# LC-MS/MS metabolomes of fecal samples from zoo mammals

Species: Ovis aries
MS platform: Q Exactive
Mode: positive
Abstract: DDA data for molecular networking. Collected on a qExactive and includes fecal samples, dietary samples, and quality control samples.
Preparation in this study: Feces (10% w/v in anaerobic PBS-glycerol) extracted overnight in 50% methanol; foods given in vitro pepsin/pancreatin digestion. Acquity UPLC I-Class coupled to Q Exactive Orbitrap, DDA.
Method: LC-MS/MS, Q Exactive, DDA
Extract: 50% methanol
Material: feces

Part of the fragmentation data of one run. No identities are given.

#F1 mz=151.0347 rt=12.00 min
# m/z (Th),Intensity
88.004,82
97.009,49
100.024,21
108.056,41
111.020,85
113.071,30
115.964,25
119.063,100
128.019,25
133.974,15

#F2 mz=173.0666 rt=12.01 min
# m/z (Th),Intensity
143.065,6
152.071,100
161.076,19

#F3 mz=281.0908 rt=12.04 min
# m/z (Th),Intensity
84.959,20
189.054,3
199.038,48
217.049,100
235.059,9
240.065,12

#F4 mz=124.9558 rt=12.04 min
# m/z (Th),Intensity
56.050,4
60.958,38
72.009,13
81.014,100
83.060,17
90.020,72
99.025,4
101.025,3
102.022,8

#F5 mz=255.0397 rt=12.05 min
# m/z (Th),Intensity
113.071,5
170.024,100
186.019,11
188.035,24
191.012,3
204.030,3
211.051,6
214.013,30
232.025,29
255.040,4

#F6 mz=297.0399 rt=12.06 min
# m/z (Th),Intensity
113.071,68
170.025,18
171.021,15
201.072,100
214.015,14
215.011,29
228.019,55
232.927,28
250.938,16
274.024,25

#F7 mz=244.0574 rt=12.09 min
# m/z (Th),Intensity
88.952,37
114.956,28
132.966,22
178.960,100
180.955,14
180.985,13
196.970,10
201.976,15
203.032,22
221.042,75

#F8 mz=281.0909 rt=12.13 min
# m/z (Th),Intensity
84.960,18
189.054,3
199.039,40
217.049,100
235.060,11
240.065,12

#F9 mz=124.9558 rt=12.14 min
# m/z (Th),Intensity
60.958,37
72.009,10
81.014,100
83.060,8
90.020,100
99.025,11

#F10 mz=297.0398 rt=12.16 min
# m/z (Th),Intensity
113.071,100
171.021,30
187.016,22
189.032,18
201.072,58
215.011,67
228.019,74
232.927,15
233.022,31
274.025,34

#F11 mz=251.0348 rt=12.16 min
# m/z (Th),Intensity
113.071,100
173.001,14
186.009,6
203.881,26
204.881,12
204.928,18
226.897,21
227.897,13
227.945,17
228.020,12

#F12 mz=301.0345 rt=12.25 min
# m/z (Th),Intensity
113.071,100
114.079,26
170.984,5
187.016,10
188.024,30
191.012,5
202.004,5
208.014,6
214.003,5
260.009,14

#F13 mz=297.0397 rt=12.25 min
# m/z (Th),Intensity
113.071,100
171.021,46
187.016,33
189.032,28
201.072,56
214.976,15
215.011,98
228.020,57
233.022,49
274.024,26

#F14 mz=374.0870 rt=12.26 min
# m/z (Th),Intensity
113.071,100
114.079,25
115.979,4
187.016,30
188.024,41
202.003,13
208.014,4
214.004,8
253.880,13
260.008,74

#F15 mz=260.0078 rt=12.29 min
# m/z (Th),Intensity
113.071,100
114.079,24
155.975,5
173.000,5
173.023,12
177.007,7
187.016,5
188.024,16
191.011,6
215.011,5

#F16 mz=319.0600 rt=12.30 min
# m/z (Th),Intensity
113.071,17
137.068,7
204.982,40
205.056,7
222.993,100
223.067,32
246.009,14
254.844,16
255.876,15
272.854,27

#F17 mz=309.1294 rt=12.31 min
# m/z (Th),Intensity
113.071,27
202.895,37
203.895,14
220.906,100
221.906,46
238.916,21
239.917,10
243.922,16
246.030,12
309.130,100

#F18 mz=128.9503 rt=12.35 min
# m/z (Th),Intensity
85.007,100
86.006,76
88.076,16
94.012,33
95.012,15
97.015,11
101.071,5
108.023,5
111.968,46
122.019,6

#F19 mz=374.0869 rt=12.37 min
# m/z (Th),Intensity
113.071,100
114.079,28
187.016,43
188.024,37
202.004,10
205.027,15
253.880,17
260.009,62
279.896,12
284.094,9

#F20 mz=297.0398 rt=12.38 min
# m/z (Th),Intensity
113.071,79
171.021,56
187.016,33
189.032,26
201.072,43
214.977,13
215.011,100
228.019,41
233.022,49
274.024,18

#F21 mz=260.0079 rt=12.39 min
# m/z (Th),Intensity
113.071,100
114.079,22
155.974,4
170.985,3
173.001,5
173.024,4
187.016,4
188.024,21
191.012,5
208.014,5

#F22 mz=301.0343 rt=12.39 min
# m/z (Th),Intensity
113.071,100
114.079,27
187.016,13
188.024,29
202.003,6
208.014,5
214.003,5
253.881,6
254.888,4
260.009,15

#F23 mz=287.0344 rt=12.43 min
# m/z (Th),Intensity
204.982,43
222.993,100
246.009,11

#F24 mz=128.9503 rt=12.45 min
# m/z (Th),Intensity
85.007,76
86.006,100
88.076,15
94.012,20
95.011,22
97.015,7
111.968,54
122.019,9
128.951,3

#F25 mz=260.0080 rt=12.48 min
# m/z (Th),Intensity
113.071,100
114.079,20
115.979,4
173.001,5
173.023,4
177.007,4
187.016,4
188.024,24
191.011,5
208.014,6

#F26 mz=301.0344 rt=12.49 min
# m/z (Th),Intensity
113.071,100
114.079,28
187.016,18
188.024,29
202.003,7
205.027,6
236.877,8
253.880,8
254.887,8
260.009,13

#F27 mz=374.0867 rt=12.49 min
# m/z (Th),Intensity
113.071,100
114.079,30
187.016,72
188.024,41
202.003,13
205.027,18
253.881,57
260.009,69
279.895,34
284.093,11

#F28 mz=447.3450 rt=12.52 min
# m/z (Th),Intensity
91.058,5
113.071,13
304.951,56
305.955,5
307.940,23
315.944,6
321.954,100
322.958,18
347.968,13
349.949,29

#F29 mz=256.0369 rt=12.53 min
# m/z (Th),Intensity
113.071,76
171.021,100
173.001,5
187.016,66
189.032,60
205.027,16
212.048,10
215.011,65
233.022,33
256.038,5

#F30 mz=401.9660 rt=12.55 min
# m/z (Th),Intensity
113.071,19
171.021,21
187.016,14
189.032,13
215.011,100
233.022,52
256.038,9
264.872,8
304.952,7
308.807,5
